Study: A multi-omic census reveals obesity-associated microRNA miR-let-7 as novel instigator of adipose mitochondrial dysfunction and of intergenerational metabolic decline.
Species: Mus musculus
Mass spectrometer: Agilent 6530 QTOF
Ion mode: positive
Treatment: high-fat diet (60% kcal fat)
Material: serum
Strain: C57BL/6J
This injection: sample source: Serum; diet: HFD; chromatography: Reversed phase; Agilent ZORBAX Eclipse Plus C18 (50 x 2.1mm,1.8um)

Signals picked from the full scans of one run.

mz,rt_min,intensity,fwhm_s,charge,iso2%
771.293,4.25,4.6e4,2,2,-
605.254,4.25,2.3e4,2,1,-
811.272,4.25,5.2e3,2,2,-
583.272,4.26,1.5e4,2,1,-
600.298,4.26,1.3e4,2,1,7
634.339,4.26,8.8e3,2,1,-
838.230,4.26,7.2e3,3,2,-
782.283,4.26,7.0e3,2,2,-
823.256,4.26,4.9e3,3,2,-
358.208,4.26,9.4e4,2,1,3
363.163,4.26,8.5e4,2,1,4
729.369,4.26,1.9e4,2,2,-
341.180,4.26,1.3e4,2,1,5
379.136,4.27,9.0e3,2,1,-
547.306,4.27,5.9e3,2,-,-
160.097,4.27,4.9e3,2,-,-
246.170,4.28,1.3e4,3,1,-
770.344,4.28,1.2e4,2,2,-
328.197,4.28,5.8e3,2,-,-
333.153,4.28,5.7e3,2,-,-
685.852,4.28,4.6e3,2,2,-
838.447,4.28,7.3e3,2,1,19
317.122,4.28,5.8e3,2,-,-
130.159,4.29,1.8e4,8,1,-
577.764,4.29,1.0e4,2,2,-
276.127,4.29,9.5e3,2,1,-
419.729,4.29,7.7e3,2,2,-
217.098,4.29,1.7e4,2,-,-
388.255,4.31,1.1e5,2,1,3
393.210,4.31,3.6e4,2,1,5
649.280,4.31,1.4e4,2,1,9
627.299,4.31,1.3e4,2,1,9
644.324,4.31,1.2e4,2,1,-
371.228,4.31,1.1e4,2,-,-
409.184,4.31,6.2e3,2,-,-
270.191,4.33,9.2e3,2,1,-
275.147,4.33,8.4e3,2,-,-
253.165,4.33,5.6e3,2,-,-
334.141,4.34,5.8e3,2,1,-
402.234,4.35,7.9e4,2,1,4
407.189,4.35,4.1e4,2,1,4
220.097,4.35,1.6e4,3,-,-
429.171,4.35,9.6e3,2,-,-
497.189,4.35,9.4e3,2,1,-
765.377,4.35,6.8e3,2,1,-
423.163,4.35,6.6e3,2,1,14
385.207,4.35,6.5e3,2,-,-
260.090,4.36,2.5e4,3,1,-
688.350,4.36,6.7e3,2,-,-
336.167,4.36,5.3e3,2,-,-
693.307,4.36,5.0e3,2,1,-
671.324,4.36,4.5e3,2,1,-
372.223,4.37,6.8e3,2,1,-
347.158,4.37,6.5e3,2,2,-
860.434,4.37,4.7e3,2,1,-
166.086,4.38,1.0e4,2,1,-
432.281,4.38,5.3e4,2,1,-
437.236,4.38,1.6e4,2,1,-
308.034,4.38,1.6e4,2,-,-
330.015,4.38,7.7e3,2,-,-
160.097,4.38,5.3e3,1,-,-
361.148,4.39,5.8e3,2,1,-
160.132,4.40,7.8e3,2,1,-
122.060,4.41,4.4e4,2,1,-
366.694,4.41,5.1e3,2,2,-
369.172,4.41,4.6e3,3,2,-
802.904,4.42,1.1e4,2,2,-
479.688,4.42,5.4e3,2,2,-
446.260,4.42,3.9e4,2,1,5
451.215,4.42,1.6e4,2,1,-
473.198,4.42,4.6e3,2,-,-
275.101,4.43,6.8e3,2,-,-
314.217,4.43,6.8e3,2,-,-
149.024,4.43,5.8e3,2,-,-
476.306,4.44,2.7e4,2,1,6
481.261,4.44,7.8e3,2,1,-
416.249,4.44,5.8e3,2,1,-
388.706,4.45,4.9e3,2,-,-
215.126,4.46,4.3e4,4,1,-
497.135,4.46,5.8e3,2,1,-
193.144,4.47,1.7e4,4,1,-
400.218,4.48,4.8e3,2,-,-
490.285,4.49,1.8e4,2,1,7
495.240,4.49,8.1e3,2,1,-
520.334,4.50,1.4e4,2,1,-
279.170,4.50,6.8e3,1,-,-
298.163,4.52,4.8e3,2,-,-
534.313,4.54,8.3e3,2,-,-
564.360,4.55,8.3e3,2,1,8
977.494,4.55,6.1e3,3,1,-
977.244,4.55,5.7e3,3,2,-
754.525,4.57,1.2e4,3,3,-
905.229,4.57,1.2e4,3,1,-
905.426,4.57,1.1e4,3,-,-
754.358,4.57,9.3e3,3,3,-
905.629,4.57,8.7e3,3,-,-
905.824,4.57,5.1e3,3,-,-
210.111,4.58,1.1e4,2,-,-
905.030,4.58,8.9e3,3,1,-
271.117,4.59,5.5e3,2,-,-
